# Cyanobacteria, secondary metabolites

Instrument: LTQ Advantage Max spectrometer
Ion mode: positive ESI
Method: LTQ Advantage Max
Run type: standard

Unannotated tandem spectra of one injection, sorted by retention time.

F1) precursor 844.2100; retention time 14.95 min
ProductMz & RelativeIntensity \\
255.835 & 12 \\
308.356 & 6 \\
428.192 & 45 \\
428.893 & 14 \\
435.155 & 46 \\
435.887 & 29 \\
510.462 & 10 \\
557.611 & 7 \\
638.567 & 10 \\
644.307 & 6 \\
646.326 & 12 \\
663.630 & 6 \\
683.350 & 6 \\
701.351 & 7 \\
726.225 & 37 \\
727.266 & 23 \\
747.552 & 6 \\
755.986 & 9 \\
763.374 & 12 \\
799.305 & 64 \\
800.312 & 28 \\
801.436 & 13 \\
807.464 & 100 \\
808.474 & 54 \\
814.411 & 7 \\
825.399 & 17 \\
826.396 & 8 \\
835.327 & 7 \\

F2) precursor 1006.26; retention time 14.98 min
ProductMz & RelativeIntensity \\
678.304 & 4 \\
696.454 & 9 \\
807.208 & 5 \\
813.411 & 3 \\
830.431 & 4 \\
845.337 & 10 \\
857.259 & 25 \\
871.254 & 6 \\
874.465 & 9 \\
875.363 & 9 \\
889.318 & 64 \\
890.394 & 12 \\
907.269 & 12 \\
908.341 & 4 \\
930.278 & 5 \\
943.753 & 4 \\
944.474 & 8 \\
956.370 & 34 \\
957.443 & 5 \\
961.656 & 24 \\
962.451 & 47 \\
963.408 & 8 \\
970.394 & 13 \\
974.340 & 100 \\
975.512 & 20 \\
987.722 & 14 \\
988.423 & 66 \\
989.412 & 10 \\

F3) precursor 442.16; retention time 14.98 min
ProductMz & RelativeIntensity \\
265.015 & 2 \\
265.797 & 5 \\
328.193 & 14 \\
329.092 & 10 \\
350.041 & 2 \\
356.356 & 1 \\
375.732 & 1 \\
384.935 & 100 \\
385.822 & 20 \\
389.717 & 2 \\
392.249 & 3 \\
398.692 & 3 \\
399.419 & 2 \\
406.068 & 2 \\
412.273 & 3 \\
413.278 & 6 \\
427.940 & 9 \\
428.863 & 2 \\
433.005 & 9 \\
433.849 & 2 \\

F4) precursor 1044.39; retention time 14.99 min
ProductMz & RelativeIntensity \\
728.364 & 2 \\
729.232 & 5 \\
730.362 & 5 \\
891.331 & 2 \\
927.330 & 5 \\
928.268 & 2 \\
945.322 & 2 \\
956.318 & 1 \\
972.356 & 8 \\
973.367 & 3 \\
989.476 & 2 \\
990.402 & 1 \\
993.188 & 4 \\
994.343 & 8 \\
995.259 & 1 \\
999.131 & 2 \\
1000.302 & 7 \\
1001.235 & 3 \\
1006.445 & 51 \\
1007.451 & 71 \\
1008.427 & 75 \\
1009.421 & 8 \\
1011.292 & 74 \\
1012.339 & 100 \\
1013.463 & 12 \\
1025.231 & 2 \\
1026.316 & 9 \\
1027.442 & 2 \\

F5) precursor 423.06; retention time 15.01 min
ProductMz & RelativeIntensity \\
135.108 & 7 \\
156.080 & 8 \\
172.041 & 7 \\
251.244 & 9 \\
252.258 & 10 \\
259.061 & 14 \\
268.069 & 13 \\
275.273 & 15 \\
308.890 & 50 \\
335.986 & 12 \\
351.435 & 45 \\
352.776 & 31 \\
357.762 & 10 \\
363.399 & 13 \\
365.260 & 8 \\
366.023 & 12 \\
367.297 & 9 \\
371.175 & 45 \\
375.275 & 7 \\
376.450 & 13 \\
387.007 & 10 \\
391.139 & 19 \\
395.094 & 14 \\
400.352 & 22 \\
400.952 & 13 \\
405.411 & 100 \\
406.252 & 67 \\
414.914 & 15 \\

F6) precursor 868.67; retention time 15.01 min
ProductMz & RelativeIntensity \\
384.251 & 29 \\
385.232 & 24 \\
392.339 & 16 \\
477.402 & 55 \\
478.409 & 63 \\
479.386 & 12 \\
497.362 & 53 \\
498.382 & 88 \\
499.388 & 14 \\
504.423 & 13 \\
505.398 & 24 \\
506.283 & 20 \\
507.341 & 30 \\
508.342 & 49 \\
548.364 & 41 \\
549.407 & 66 \\
576.340 & 12 \\
577.280 & 20 \\
622.420 & 16 \\
639.429 & 38 \\
640.435 & 100 \\
641.447 & 27 \\
650.457 & 12 \\
752.679 & 20 \\
753.535 & 86 \\
754.573 & 20 \\
781.471 & 55 \\
782.559 & 15 \\

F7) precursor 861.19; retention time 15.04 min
ProductMz & RelativeIntensity \\
435.025 & 23 \\
441.877 & 53 \\
445.721 & 62 \\
492.788 & 32 \\
571.018 & 29 \\
572.209 & 20 \\
584.268 & 28 \\
616.496 & 85 \\
635.297 & 30 \\
706.274 & 29 \\
711.306 & 22 \\
718.914 & 21 \\
761.762 & 39 \\
763.204 & 28 \\
773.202 & 21 \\
775.274 & 23 \\
775.884 & 20 \\
797.927 & 62 \\
805.062 & 21 \\
816.233 & 76 \\
818.310 & 37 \\
822.955 & 59 \\
825.249 & 100 \\
828.451 & 38 \\
840.207 & 79 \\
842.180 & 26 \\
843.512 & 60 \\
844.656 & 43 \\

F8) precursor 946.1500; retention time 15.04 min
ProductMz & RelativeIntensity \\
335.710 & 15 \\
368.849 & 14 \\
393.216 & 21 \\
408.009 & 14 \\
427.820 & 22 \\
434.808 & 98 \\
435.684 & 93 \\
442.143 & 18 \\
628.212 & 20 \\
641.617 & 17 \\
771.546 & 18 \\
828.331 & 14 \\
836.244 & 25 \\
849.932 & 28 \\
850.625 & 22 \\
869.003 & 13 \\
869.840 & 29 \\
882.454 & 42 \\
889.673 & 18 \\
904.353 & 14 \\
907.665 & 100 \\
908.595 & 44 \\
909.434 & 38 \\
910.509 & 36 \\
914.339 & 43 \\
918.369 & 20 \\
925.166 & 14 \\
929.525 & 41 \\

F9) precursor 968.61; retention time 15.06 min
ProductMz & RelativeIntensity \\
386.352 & 2 \\
499.431 & 2 \\
526.470 & 2 \\
527.294 & 3 \\
544.408 & 6 \\
646.314 & 5 \\
674.387 & 21 \\
675.495 & 7 \\
690.430 & 4 \\
691.563 & 3 \\
692.457 & 18 \\
693.544 & 9 \\
719.340 & 5 \\
720.422 & 2 \\
807.489 & 13 \\
808.551 & 6 \\
833.355 & 4 \\
834.444 & 3 \\
851.385 & 100 \\
852.399 & 47 \\
854.287 & 2 \\
869.305 & 22 \\
870.438 & 9 \\
924.559 & 3 \\
925.573 & 2 \\
940.522 & 2 \\
950.460 & 43 \\
951.542 & 19 \\

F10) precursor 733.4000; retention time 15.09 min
ProductMz & RelativeIntensity \\
228.055 & 7 \\
250.794 & 5 \\
370.049 & 38 \\
374.138 & 5 \\
445.057 & 4 \\
457.324 & 6 \\
483.197 & 84 \\
488.739 & 5 \\
506.322 & 100 \\
513.908 & 3 \\
529.622 & 4 \\
540.059 & 22 \\
605.477 & 6 \\
630.770 & 6 \\
638.891 & 3 \\
649.222 & 24 \\
671.923 & 3 \\
673.310 & 3 \\
674.241 & 4 \\
690.340 & 14 \\
695.487 & 5 \\
696.330 & 10 \\
697.374 & 10 \\
698.269 & 7 \\
701.480 & 4 \\
702.344 & 4 \\
715.181 & 9 \\
716.078 & 7 \\

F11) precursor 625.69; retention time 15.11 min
ProductMz & RelativeIntensity \\
207.056 & 3 \\
222.131 & 11 \\
223.156 & 1 \\
305.375 & 2 \\
307.225 & 6 \\
313.140 & 88 \\
314.237 & 13 \\
335.137 & 1 \\
366.340 & 2 \\
412.230 & 91 \\
413.232 & 18 \\
422.290 & 3 \\
423.447 & 2 \\
496.336 & 4 \\
497.397 & 2 \\
520.669 & 2 \\
521.384 & 4 \\
522.220 & 2 \\
525.395 & 100 \\
526.434 & 32 \\
535.314 & 26 \\
536.429 & 9 \\
553.373 & 16 \\
554.372 & 5 \\
565.661 & 1 \\
589.451 & 2 \\
607.526 & 11 \\
608.455 & 3 \\

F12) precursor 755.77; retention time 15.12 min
ProductMz & RelativeIntensity \\
261.136 & 5 \\
294.117 & 11 \\
364.415 & 4 \\
386.251 & 15 \\
392.227 & 44 \\
393.362 & 10 \\
396.218 & 24 \\
397.337 & 5 \\
477.345 & 96 \\
478.370 & 21 \\
505.263 & 9 \\
510.357 & 13 \\
528.332 & 95 \\
529.437 & 34 \\
534.336 & 15 \\
538.304 & 6 \\
562.377 & 6 \\
606.482 & 3 \\
641.363 & 100 \\
642.435 & 34 \\
651.444 & 7 \\
669.435 & 42 \\
670.437 & 15 \\
696.397 & 8 \\
723.453 & 13 \\
724.481 & 6 \\
737.468 & 8 \\
738.473 & 12 \\

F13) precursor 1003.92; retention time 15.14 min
ProductMz & RelativeIntensity \\
405.488 & 5 \\
674.649 & 6 \\
691.768 & 7 \\
709.244 & 6 \\
816.170 & 11 \\
836.219 & 5 \\
843.799 & 6 \\
855.572 & 10 \\
865.597 & 10 \\
866.736 & 7 \\
867.652 & 73 \\
873.434 & 16 \\
886.445 & 15 \\
887.369 & 10 \\
890.000 & 7 \\
904.502 & 5 \\
905.188 & 12 \\
959.896 & 12 \\
960.922 & 6 \\
968.111 & 21 \\
970.290 & 13 \\
971.384 & 48 \\
972.493 & 100 \\
974.276 & 8 \\
975.076 & 5 \\
984.514 & 22 \\
985.698 & 38 \\
986.534 & 26 \\

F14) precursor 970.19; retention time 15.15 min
ProductMz & RelativeIntensity \\
435.408 & 6 \\
454.132 & 35 \\
570.964 & 15 \\
674.404 & 9 \\
675.269 & 21 \\
693.335 & 11 \\
720.524 & 4 \\
727.951 & 8 \\
753.101 & 14 \\
771.144 & 27 \\
790.111 & 5 \\
808.452 & 12 \\
809.507 & 5 \\
824.640 & 4 \\
834.494 & 9 \\
851.353 & 14 \\
852.432 & 100 \\
853.540 & 36 \\
869.672 & 8 \\
870.575 & 16 \\
871.514 & 5 \\
925.659 & 4 \\
926.640 & 5 \\
933.839 & 5 \\
938.638 & 4 \\
950.852 & 6 \\
951.556 & 62 \\
952.436 & 26 \\

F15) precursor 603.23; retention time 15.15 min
ProductMz & RelativeIntensity \\
178.950 & 15 \\
343.377 & 11 \\
364.345 & 14 \\
393.706 & 17 \\
409.268 & 11 \\
437.996 & 28 \\
453.999 & 12 \\
455.339 & 13 \\
457.304 & 36 \\
474.190 & 100 \\
509.930 & 11 \\
525.951 & 12 \\
542.079 & 16 \\
546.319 & 11 \\
549.524 & 12 \\
553.350 & 22 \\
559.976 & 11 \\
565.404 & 24 \\
566.266 & 12 \\
567.204 & 54 \\
568.324 & 18 \\
572.545 & 12 \\
584.245 & 32 \\
585.404 & 34 \\
586.675 & 14 \\
589.515 & 10 \\
593.299 & 34 \\
594.181 & 62 \\

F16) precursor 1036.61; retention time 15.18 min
ProductMz & RelativeIntensity \\
483.286 & 9 \\
616.413 & 8 \\
678.426 & 9 \\
679.188 & 8 \\
688.352 & 10 \\
739.517 & 18 \\
742.290 & 8 \\
758.635 & 9 \\
804.861 & 18 \\
854.499 & 14 \\
887.066 & 10 \\
888.477 & 8 \\
918.361 & 28 \\
919.463 & 52 \\
920.588 & 27 \\
922.452 & 9 \\
972.008 & 9 \\
974.589 & 13 \\
976.383 & 13 \\
999.886 & 21 \\
1000.810 & 12 \\
1001.550 & 21 \\
1003.519 & 15 \\
1004.340 & 100 \\
1005.390 & 41 \\
1018.679 & 20 \\
1019.379 & 15 \\
1020.142 & 8 \\

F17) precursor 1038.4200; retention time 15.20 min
ProductMz & RelativeIntensity \\
724.194 & 6 \\
739.698 & 2 \\
871.486 & 2 \\
877.465 & 2 \\
879.608 & 3 \\
908.038 & 2 \\
914.468 & 3 \\
924.391 & 2 \\
930.364 & 2 \\
938.816 & 2 \\
962.363 & 4 \\
969.851 & 2 \\
970.531 & 3 \\
974.272 & 33 \\
975.337 & 11 \\
988.310 & 5 \\
993.937 & 2 \\
994.641 & 3 \\
995.481 & 4 \\
1000.783 & 2 \\
1002.419 & 48 \\
1003.467 & 11 \\
1006.302 & 100 \\
1007.466 & 32 \\
1011.442 & 3 \\
1019.842 & 6 \\
1020.519 & 11 \\
1021.476 & 5 \\

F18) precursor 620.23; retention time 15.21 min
ProductMz & RelativeIntensity \\
302.162 & 11 \\
329.300 & 9 \\
342.130 & 13 \\
348.883 & 13 \\
359.219 & 8 \\
404.912 & 15 \\
408.120 & 7 \\
412.464 & 14 \\
431.449 & 18 \\
434.235 & 9 \\
472.994 & 10 \\
489.190 & 7 \\
510.359 & 9 \\
527.381 & 100 \\
540.528 & 13 \\
559.161 & 8 \\
560.232 & 8 \\
563.633 & 10 \\
577.294 & 7 \\
583.399 & 8 \\
584.350 & 16 \\
585.282 & 7 \\
588.283 & 12 \\
592.106 & 33 \\
593.034 & 16 \\
602.216 & 33 \\
603.741 & 15 \\
605.103 & 15 \\

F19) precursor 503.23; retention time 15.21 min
ProductMz & RelativeIntensity \\
184.149 & 8 \\
186.150 & 13 \\
331.990 & 24 \\
333.245 & 6 \\
334.166 & 7 \\
360.743 & 6 \\
367.381 & 6 \\
382.139 & 11 \\
382.866 & 11 \\
396.246 & 11 \\
397.316 & 12 \\
429.425 & 13 \\
435.202 & 9 \\
436.254 & 11 \\
465.033 & 7 \\
466.289 & 11 \\
467.226 & 25 \\
471.334 & 9 \\
472.184 & 7 \\
472.899 & 18 \\
479.104 & 7 \\
481.833 & 9 \\
486.594 & 42 \\
487.676 & 100 \\
488.764 & 22 \\
492.775 & 7 \\
493.778 & 9 \\
495.512 & 8 \\

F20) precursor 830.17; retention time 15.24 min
ProductMz & RelativeIntensity \\
430.932 & 20 \\
456.994 & 32 \\
477.822 & 21 \\
486.378 & 23 \\
513.496 & 36 \\
527.552 & 73 \\
528.354 & 100 \\
529.876 & 41 \\
573.418 & 24 \\
603.213 & 22 \\
641.414 & 52 \\
672.692 & 32 \\
677.034 & 47 \\
679.092 & 22 \\
700.922 & 39 \\
702.356 & 23 \\
716.821 & 19 \\
741.170 & 23 \\
743.301 & 22 \\
759.326 & 19 \\
769.289 & 26 \\
792.866 & 35 \\
794.510 & 49 \\
806.861 & 19 \\
811.597 & 21 \\
812.916 & 76 \\
813.518 & 20 \\
814.540 & 26 \\

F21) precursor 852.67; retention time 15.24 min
ProductMz & RelativeIntensity \\
313.172 & 6 \\
370.293 & 22 \\
371.298 & 4 \\
392.277 & 15 \\
477.348 & 49 \\
478.392 & 10 \\
483.359 & 100 \\
484.432 & 16 \\
493.325 & 38 \\
494.390 & 7 \\
505.133 & 6 \\
518.386 & 5 \\
534.401 & 22 \\
535.454 & 5 \\
562.280 & 13 \\
607.461 & 8 \\
625.454 & 74 \\
626.415 & 25 \\
635.438 & 9 \\
723.369 & 9 \\
724.520 & 5 \\
738.510 & 48 \\
739.578 & 17 \\
766.489 & 29 \\
767.506 & 11 \\
793.528 & 6 \\
834.466 & 10 \\
835.514 & 9 \\

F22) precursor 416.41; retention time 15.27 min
ProductMz & RelativeIntensity \\
247.796 & 8 \\
253.259 & 8 \\
266.168 & 4 \\
275.148 & 14 \\
281.309 & 19 \\
285.857 & 13 \\
293.940 & 8 \\
299.302 & 7 \\
304.293 & 15 \\
307.314 & 18 \\
310.144 & 6 \\
313.900 & 13 \\
324.361 & 10 \\
340.072 & 4 \\
343.719 & 20 \\
345.058 & 14 \\
361.432 & 26 \\
362.421 & 18 \\
379.286 & 100 \\
380.186 & 82 \\
381.215 & 74 \\
384.355 & 12 \\
386.381 & 11 \\
389.299 & 22 \\
398.116 & 19 \\
400.110 & 6 \\
400.995 & 17 \\
406.472 & 6 \\

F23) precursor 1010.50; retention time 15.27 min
ProductMz & RelativeIntensity \\
666.410 & 2 \\
700.231 & 2 \\
758.234 & 2 \\
849.354 & 1 \\
850.308 & 1 \\
857.336 & 7 \\
858.346 & 4 \\
875.245 & 4 \\
876.358 & 1 \\
893.253 & 23 \\
894.339 & 10 \\
911.227 & 7 \\
912.458 & 3 \\
930.233 & 1 \\
956.467 & 1 \\
965.504 & 1 \\
966.472 & 2 \\
973.837 & 10 \\
974.463 & 100 \\
975.464 & 52 \\
978.310 & 1 \\
991.597 & 2 \\
992.404 & 12 \\
993.413 & 6 \\

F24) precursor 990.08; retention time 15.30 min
ProductMz & RelativeIntensity \\
515.328 & 3 \\
593.274 & 5 \\
634.466 & 5 \\
648.317 & 4 \\
662.484 & 9 \\
680.325 & 8 \\
681.072 & 3 \\
738.213 & 4 \\
823.256 & 4 \\
829.631 & 9 \\
837.128 & 4 \\
853.820 & 6 \\
855.267 & 6 \\
859.233 & 26 \\
872.170 & 5 \\
873.269 & 79 \\
874.147 & 4 \\
876.806 & 6 \\
877.655 & 4 \\
891.233 & 28 \\
945.390 & 5 \\
946.228 & 5 \\
953.701 & 12 \\
954.446 & 100 \\
957.394 & 3 \\
958.300 & 26 \\
971.707 & 14 \\
972.486 & 58 \\

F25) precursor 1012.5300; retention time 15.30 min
ProductMz & RelativeIntensity \\
666.379 & 1 \\
701.409 & 1 \\
760.333 & 1 \\
851.434 & 1 \\
857.330 & 4 \\
858.395 & 6 \\
859.432 & 5 \\
860.391 & 1 \\
875.295 & 2 \\
876.323 & 2 \\
877.262 & 2 \\
893.748 & 4 \\
894.408 & 9 \\
895.316 & 22 \\
896.499 & 5 \\
911.343 & 1 \\
912.317 & 4 \\
913.335 & 6 \\
914.429 & 1 \\
957.524 & 1 \\
968.525 & 1 \\
974.558 & 68 \\
975.505 & 100 \\
976.466 & 81 \\
977.439 & 28 \\
993.394 & 7 \\
994.354 & 11 \\
995.388 & 3 \\

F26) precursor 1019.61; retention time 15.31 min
ProductMz & RelativeIntensity \\
508.199 & 13 \\
645.402 & 15 \\
691.532 & 15 \\
694.209 & 14 \\
766.606 & 24 \\
769.921 & 14 \\
860.788 & 15 \\
869.214 & 13 \\
883.626 & 17 \\
896.146 & 17 \\
901.600 & 16 \\
902.611 & 25 \\
903.556 & 20 \\
908.617 & 18 \\
919.596 & 25 \\
968.838 & 18 \\
974.172 & 19 \\
982.580 & 82 \\
983.498 & 100 \\
984.224 & 19 \\
984.846 & 26 \\
986.750 & 33 \\
987.831 & 43 \\
988.638 & 31 \\
997.706 & 16 \\
999.239 & 15 \\
1000.450 & 49 \\
1001.333 & 63 \\

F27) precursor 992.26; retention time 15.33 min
ProductMz & RelativeIntensity \\
662.508 & 10 \\
663.361 & 9 \\
680.482 & 14 \\
681.540 & 14 \\
830.350 & 8 \\
831.466 & 12 \\
838.298 & 11 \\
856.153 & 8 \\
860.507 & 15 \\
861.308 & 12 \\
873.486 & 20 \\
874.408 & 90 \\
875.399 & 69 \\
876.375 & 7 \\
879.451 & 8 \\
892.239 & 27 \\
893.285 & 37 \\
905.684 & 11 \\
947.399 & 9 \\
948.500 & 10 \\
954.428 & 50 \\
955.489 & 100 \\
956.430 & 59 \\
959.449 & 15 \\
960.419 & 12 \\
973.396 & 65 \\
974.460 & 77 \\
975.490 & 8 \\

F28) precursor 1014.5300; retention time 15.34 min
ProductMz & RelativeIntensity \\
858.308 & 3 \\
859.358 & 4 \\
860.333 & 5 \\
861.427 & 1 \\
876.331 & 2 \\
877.259 & 1 \\
878.395 & 2 \\
895.546 & 3 \\
896.355 & 15 \\
897.349 & 9 \\
898.383 & 2 \\
914.301 & 5 \\
915.311 & 2 \\
958.328 & 1 \\
970.312 & 1 \\
974.869 & 5 \\
975.498 & 60 \\
976.485 & 58 \\
977.464 & 100 \\
978.444 & 24 \\
979.582 & 4 \\
995.338 & 9 \\
996.385 & 4 \\
997.481 & 1 \\

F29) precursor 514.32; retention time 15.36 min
ProductMz & RelativeIntensity \\
184.043 & 10 \\
185.126 & 1 \\
186.065 & 2 \\
342.172 & 2 \\
358.878 & 1 \\
385.290 & 1 \\
389.369 & 1 \\
429.225 & 2 \\
430.189 & 2 \\
437.391 & 11 \\
438.234 & 2 \\
446.312 & 5 \\
447.150 & 3 \\
455.380 & 55 \\
456.249 & 25 \\
464.393 & 25 \\
465.353 & 13 \\
467.000 & 1 \\
472.817 & 1 \\
478.360 & 3 \\
486.663 & 2 \\
490.853 & 3 \\
495.961 & 24 \\
496.872 & 5 \\
497.876 & 2 \\
504.874 & 100 \\
505.830 & 48 \\

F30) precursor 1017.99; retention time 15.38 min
ProductMz & RelativeIntensity \\
522.252 & 41 \\
522.859 & 12 \\
523.460 & 23 \\
625.422 & 8 \\
708.305 & 7 \\
748.511 & 10 \\
765.438 & 7 \\
767.662 & 8 \\
780.456 & 10 \\
861.465 & 7 \\
865.692 & 6 \\
899.772 & 9 \\
901.112 & 32 \\
901.790 & 7 \\
919.493 & 9 \\
968.327 & 6 \\
971.900 & 7 \\
972.832 & 15 \\
979.454 & 100 \\
980.497 & 15 \\
981.386 & 15 \\
982.379 & 96 \\
985.472 & 16 \\
986.280 & 14 \\
989.739 & 12 \\
998.878 & 11 \\
999.702 & 16 \\
1000.340 & 40 \\

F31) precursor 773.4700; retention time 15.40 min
ProductMz & RelativeIntensity \\
274.979 & 25 \\
279.247 & 25 \\
342.243 & 3 \\
382.134 & 8 \\
390.222 & 3 \\
392.040 & 4 \\
432.163 & 10 \\
495.360 & 22 \\
499.238 & 6 \\
503.256 & 17 \\
507.358 & 5 \\
513.227 & 6 \\
514.207 & 2 \\
541.128 & 5 \\
545.117 & 7 \\
562.363 & 2 \\
612.445 & 2 \\
614.314 & 3 \\
620.265 & 11 \\
638.290 & 2 \\
642.423 & 15 \\
656.334 & 11 \\
658.319 & 2 \\
660.279 & 100 \\
674.368 & 6 \\
737.344 & 2 \\
745.350 & 20 \\
755.494 & 13 \\

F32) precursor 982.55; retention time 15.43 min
ProductMz & RelativeIntensity \\
527.200 & 6 \\
544.412 & 4 \\
646.567 & 6 \\
647.485 & 4 \\
674.350 & 29 \\
675.540 & 8 \\
692.402 & 27 \\
693.464 & 9 \\
704.442 & 5 \\
719.383 & 7 \\
807.493 & 13 \\
808.597 & 7 \\
833.193 & 4 \\
836.274 & 11 \\
838.483 & 5 \\
850.660 & 6 \\
851.398 & 100 \\
852.465 & 47 \\
865.413 & 6 \\
867.515 & 4 \\
868.409 & 12 \\
869.366 & 25 \\
870.479 & 11 \\
938.452 & 8 \\
939.637 & 5 \\
950.458 & 4 \\
964.496 & 56 \\
965.573 & 28 \\

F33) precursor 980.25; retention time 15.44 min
ProductMz & RelativeIntensity \\
397.765 & 21 \\
485.871 & 10 \\
488.471 & 9 \\
499.491 & 9 \\
519.484 & 11 \\
624.396 & 10 \\
665.573 & 12 \\
698.115 & 11 \\
727.220 & 11 \\
758.355 & 11 \\
765.583 & 13 \\
777.835 & 15 \\
849.565 & 21 \\
861.356 & 37 \\
862.285 & 34 \\
866.459 & 24 \\
867.666 & 16 \\
880.322 & 27 \\
882.465 & 10 \\
896.057 & 13 \\
901.907 & 13 \\
907.417 & 11 \\
941.656 & 28 \\
944.706 & 13 \\
947.978 & 29 \\
961.518 & 31 \\
962.615 & 100 \\
963.716 & 22 \\

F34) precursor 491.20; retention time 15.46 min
ProductMz & RelativeIntensity \\
150.041 & 12 \\
189.143 & 8 \\
243.840 & 7 \\
295.195 & 8 \\
348.395 & 6 \\
409.415 & 7 \\
411.077 & 11 \\
417.265 & 6 \\
418.456 & 7 \\
419.238 & 31 \\
420.367 & 15 \\
422.287 & 7 \\
426.210 & 11 \\
441.217 & 9 \\
445.684 & 6 \\
447.021 & 7 \\
453.191 & 8 \\
454.012 & 7 \\
455.243 & 100 \\
456.300 & 13 \\
458.932 & 10 \\
459.824 & 7 \\
460.433 & 16 \\
462.871 & 10 \\
467.736 & 7 \\
472.547 & 31 \\
473.330 & 35 \\
473.995 & 13 \\

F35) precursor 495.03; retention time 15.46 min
ProductMz & RelativeIntensity \\
184.185 & 9 \\
331.950 & 16 \\
342.144 & 33 \\
366.794 & 22 \\
369.196 & 10 \\
382.905 & 11 \\
386.305 & 10 \\
387.369 & 16 \\
390.244 & 17 \\
418.800 & 44 \\
421.493 & 12 \\
422.296 & 10 \\
423.313 & 11 \\
435.513 & 19 \\
437.338 & 11 \\
446.173 & 23 \\
456.122 & 11 \\
457.127 & 49 \\
458.452 & 94 \\
459.281 & 100 \\
462.736 & 13 \\
467.413 & 13 \\
469.689 & 11 \\
476.396 & 50 \\
477.181 & 20 \\
478.385 & 31 \\
479.315 & 21 \\
485.765 & 24 \\

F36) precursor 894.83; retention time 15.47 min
ProductMz & RelativeIntensity \\
370.249 & 5 \\
434.353 & 4 \\
459.350 & 2 \\
483.346 & 19 \\
484.333 & 6 \\
493.240 & 12 \\
494.199 & 2 \\
519.399 & 40 \\
520.451 & 9 \\
547.197 & 3 \\
576.410 & 11 \\
577.346 & 2 \\
604.310 & 5 \\
607.515 & 3 \\
625.415 & 26 \\
626.456 & 10 \\
635.444 & 2 \\
748.446 & 100 \\
749.461 & 38 \\
750.596 & 2 \\
764.488 & 11 \\
765.387 & 9 \\
834.523 & 41 \\
835.528 & 24 \\
853.674 & 8 \\
858.550 & 2 \\
876.415 & 4 \\
877.580 & 4 \\

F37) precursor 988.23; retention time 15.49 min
ProductMz & RelativeIntensity \\
375.059 & 1 \\
476.510 & 2 \\
526.595 & 2 \\
660.566 & 4 \\
680.286 & 2 \\
717.492 & 2 \\
734.999 & 2 \\
838.416 & 4 \\
839.487 & 3 \\
856.505 & 3 \\
863.775 & 2 \\
870.164 & 11 \\
871.306 & 8 \\
889.455 & 4 \\
899.393 & 2 \\
911.751 & 3 \\
912.482 & 2 \\
923.682 & 2 \\
943.400 & 2 \\
944.159 & 2 \\
952.240 & 6 \\
953.090 & 2 \\
955.465 & 100 \\
956.668 & 35 \\
959.424 & 2 \\
969.247 & 6 \\
970.439 & 25 \\
971.557 & 3 \\

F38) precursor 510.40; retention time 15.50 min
ProductMz & RelativeIntensity \\
184.071 & 4 \\
381.270 & 1 \\
433.237 & 1 \\
437.316 & 1 \\
442.508 & 5 \\
443.396 & 1 \\
451.451 & 25 \\
452.425 & 11 \\
460.255 & 8 \\
461.113 & 6 \\
474.330 & 2 \\
475.172 & 2 \\
491.987 & 6 \\
494.670 & 1 \\
500.966 & 100 \\
501.927 & 35 \\

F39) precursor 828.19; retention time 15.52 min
ProductMz & RelativeIntensity \\
370.050 & 23 \\
411.159 & 21 \\
429.527 & 32 \\
509.877 & 61 \\
531.906 & 20 \\
536.710 & 20 \\
591.308 & 21 \\
640.006 & 29 \\
660.734 & 24 \\
700.217 & 27 \\
709.839 & 32 \\
711.406 & 32 \\
712.769 & 72 \\
719.466 & 18 \\
731.366 & 25 \\
750.556 & 20 \\
751.690 & 19 \\
766.552 & 23 \\
767.738 & 50 \\
784.984 & 27 \\
791.349 & 30 \\
792.343 & 18 \\
793.093 & 21 \\
794.992 & 40 \\
795.889 & 18 \\
809.267 & 100 \\
810.236 & 45 \\
811.331 & 67 \\

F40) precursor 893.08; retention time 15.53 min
ProductMz & RelativeIntensity \\
321.982 & 3 \\
370.344 & 4 \\
434.324 & 7 \\
483.314 & 10 \\
493.405 & 10 \\
519.495 & 31 \\
547.474 & 8 \\
576.279 & 8 \\
604.268 & 4 \\
607.060 & 3 \\
625.507 & 22 \\
635.563 & 4 \\
652.441 & 3 \\
731.870 & 3 \\
743.236 & 3 \\
748.468 & 100 \\
755.963 & 3 \\
756.698 & 4 \\
761.755 & 3 \\
764.717 & 11 \\
777.487 & 4 \\
834.531 & 52 \\
847.167 & 4 \\
848.296 & 3 \\
860.254 & 4 \\
872.393 & 28 \\
873.665 & 7 \\
876.408 & 4 \\

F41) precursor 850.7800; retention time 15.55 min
ProductMz & RelativeIntensity \\
313.215 & 2 \\
370.264 & 8 \\
371.376 & 1 \\
390.260 & 2 \\
475.335 & 7 \\
476.325 & 2 \\
483.394 & 19 \\
484.417 & 5 \\
493.301 & 8 \\
494.184 & 2 \\
503.304 & 1 \\
509.266 & 1 \\
516.330 & 2 \\
532.334 & 4 \\
560.343 & 4 \\
607.396 & 9 \\
608.399 & 3 \\
625.430 & 100 \\
626.378 & 31 \\
635.369 & 2 \\
721.257 & 2 \\
722.487 & 1 \\
738.486 & 3 \\
739.547 & 1 \\
832.453 & 2 \\
833.455 & 2 \\

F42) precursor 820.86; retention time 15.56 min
ProductMz & RelativeIntensity \\
313.219 & 6 \\
360.176 & 5 \\
370.250 & 42 \\
371.263 & 7 \\
445.350 & 23 \\
446.312 & 4 \\
473.258 & 4 \\
483.331 & 100 \\
484.393 & 23 \\
493.264 & 17 \\
494.345 & 4 \\
502.263 & 12 \\
503.352 & 2 \\
509.366 & 3 \\
530.268 & 9 \\
593.384 & 5 \\
607.391 & 35 \\
608.529 & 10 \\
617.415 & 4 \\
691.448 & 6 \\
692.476 & 2 \\
706.444 & 3 \\
720.448 & 27 \\
721.464 & 9 \\
748.516 & 14 \\
749.671 & 4 \\
802.413 & 6 \\
803.527 & 3 \\

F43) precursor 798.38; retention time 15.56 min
ProductMz & RelativeIntensity \\
391.016 & 13 \\
433.989 & 20 \\
434.655 & 11 \\
459.146 & 15 \\
464.959 & 10 \\
466.960 & 13 \\
472.268 & 11 \\
480.372 & 19 \\
608.610 & 55 \\
609.315 & 34 \\
627.589 & 11 \\
631.771 & 15 \\
642.012 & 16 \\
662.599 & 11 \\
679.891 & 25 \\
681.848 & 23 \\
697.739 & 11 \\
712.790 & 16 \\
722.294 & 19 \\
737.432 & 100 \\
738.548 & 19 \\
754.274 & 11 \\
762.412 & 27 \\
766.849 & 25 \\
779.527 & 21 \\
780.990 & 22 \\
782.068 & 20 \\
782.973 & 13 \\

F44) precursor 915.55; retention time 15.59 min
ProductMz & RelativeIntensity \\
313.260 & 2 \\
344.271 & 7 \\
370.339 & 5 \\
380.298 & 2 \\
434.187 & 2 \\
439.423 & 1 \\
444.406 & 2 \\
479.555 & 1 \\
522.454 & 1 \\
550.288 & 1 \\
576.382 & 18 \\
577.411 & 5 \\
594.382 & 100 \\
595.343 & 27 \\
597.327 & 30 \\
598.411 & 7 \\
625.260 & 13 \\
626.346 & 3 \\
680.433 & 2 \\
708.517 & 9 \\
709.557 & 3 \\
726.401 & 10 \\
727.499 & 4 \\
779.480 & 1 \\
880.652 & 1 \\
897.674 & 2 \\
898.508 & 5 \\
899.526 & 3 \\

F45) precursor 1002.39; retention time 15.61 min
ProductMz & RelativeIntensity \\
414.138 & 2 \\
499.310 & 2 \\
527.365 & 2 \\
544.499 & 4 \\
646.432 & 4 \\
672.338 & 2 \\
674.347 & 13 \\
675.521 & 3 \\
692.480 & 21 \\
693.542 & 7 \\
724.375 & 7 \\
753.255 & 2 \\
841.401 & 11 \\
842.662 & 4 \\
849.370 & 7 \\
850.412 & 3 \\
867.319 & 7 \\
868.349 & 3 \\
885.300 & 98 \\
886.483 & 41 \\
903.279 & 27 \\
904.300 & 11 \\
958.497 & 3 \\
966.462 & 100 \\
967.476 & 36 \\
970.409 & 6 \\
984.417 & 52 \\
985.444 & 17 \\

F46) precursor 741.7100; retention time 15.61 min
ProductMz & RelativeIntensity \\
262.162 & 4 \\
313.169 & 7 \\
370.286 & 28 \\
371.319 & 5 \\
380.273 & 6 \\
381.271 & 1 \\
423.128 & 6 \\
434.245 & 2 \\
439.538 & 1 \\
451.198 & 6 \\
452.221 & 2 \\
523.416 & 1 \\
527.278 & 5 \\
528.479 & 1 \\
537.258 & 6 \\
538.396 & 2 \\
584.350 & 2 \\
591.309 & 18 \\
592.500 & 6 \\
609.303 & 100 \\
610.355 & 34 \\
612.452 & 2 \\
627.332 & 49 \\
628.369 & 15 \\
709.339 & 1 \\

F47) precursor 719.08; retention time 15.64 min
ProductMz & RelativeIntensity \\
418.716 & 16 \\
431.088 & 15 \\
452.949 & 21 \\
498.861 & 11 \\
506.253 & 21 \\
518.130 & 17 \\
524.518 & 13 \\
531.512 & 26 \\
546.987 & 15 \\
555.085 & 12 \\
586.367 & 13 \\
602.118 & 24 \\
604.130 & 11 \\
619.428 & 45 \\
623.879 & 11 \\
638.063 & 19 \\
642.240 & 27 \\
648.383 & 15 \\
667.812 & 12 \\
670.211 & 11 \\
672.919 & 27 \\
673.881 & 19 \\
680.653 & 14 \\
682.347 & 100 \\
683.520 & 41 \\
699.959 & 50 \\
701.110 & 27 \\
702.578 & 20 \\

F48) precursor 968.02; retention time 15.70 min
ProductMz & RelativeIntensity \\
418.993 & 7 \\
541.358 & 9 \\
542.393 & 43 \\
543.457 & 64 \\
544.464 & 12 \\
595.334 & 8 \\
630.607 & 7 \\
634.703 & 8 \\
673.807 & 7 \\
689.709 & 21 \\
690.475 & 7 \\
691.537 & 11 \\
692.331 & 8 \\
726.228 & 9 \\
750.618 & 6 \\
850.190 & 30 \\
851.325 & 31 \\
868.571 & 13 \\
869.678 & 11 \\
891.664 & 6 \\
896.183 & 12 \\
922.491 & 13 \\
932.690 & 10 \\
933.646 & 6 \\
936.017 & 16 \\
936.620 & 100 \\
940.610 & 12 \\
950.691 & 16 \\

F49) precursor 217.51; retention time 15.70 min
ProductMz & RelativeIntensity \\
69.022 & 12 \\
95.055 & 11 \\
105.105 & 43 \\
129.077 & 51 \\
130.043 & 27 \\
143.169 & 7 \\
147.066 & 69 \\
155.127 & 28 \\
171.040 & 10 \\
171.822 & 5 \\
173.105 & 22 \\
181.047 & 17 \\
181.935 & 22 \\
184.129 & 27 \\
188.986 & 32 \\
190.138 & 25 \\
190.920 & 27 \\
196.856 & 21 \\
199.217 & 100 \\
200.091 & 24 \\
201.006 & 6 \\

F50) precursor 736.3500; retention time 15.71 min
ProductMz & RelativeIntensity \\
289.881 & 28 \\
320.728 & 20 \\
419.256 & 68 \\
424.120 & 24 \\
425.310 & 26 \\
503.740 & 39 \\
511.409 & 34 \\
514.857 & 25 \\
523.395 & 44 \\
542.859 & 60 \\
562.442 & 22 \\
571.206 & 38 \\
620.607 & 61 \\
635.094 & 23 \\
651.221 & 76 \\
661.458 & 34 \\
675.431 & 34 \\
677.205 & 23 \\
686.349 & 37 \\
692.351 & 57 \\
693.292 & 65 \\
698.282 & 32 \\
699.443 & 44 \\
700.383 & 100 \\
704.507 & 39 \\
709.287 & 25 \\
718.254 & 79 \\
719.167 & 21 \\

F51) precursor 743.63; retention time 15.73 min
ProductMz & RelativeIntensity \\
262.136 & 3 \\
263.182 & 1 \\
313.192 & 5 \\
314.196 & 5 \\
370.270 & 16 \\
371.290 & 17 \\
372.257 & 2 \\
380.209 & 3 \\
381.210 & 4 \\
423.289 & 3 \\
424.238 & 3 \\
451.251 & 3 \\
452.284 & 5 \\
527.306 & 2 \\
528.319 & 4 \\
537.313 & 2 \\
538.342 & 5 \\
585.382 & 2 \\
591.326 & 4 \\
592.410 & 19 \\
593.469 & 4 \\
609.368 & 23 \\
610.382 & 100 \\
611.413 & 24 \\
612.437 & 3 \\
627.318 & 9 \\
628.342 & 47 \\
629.399 & 11 \\
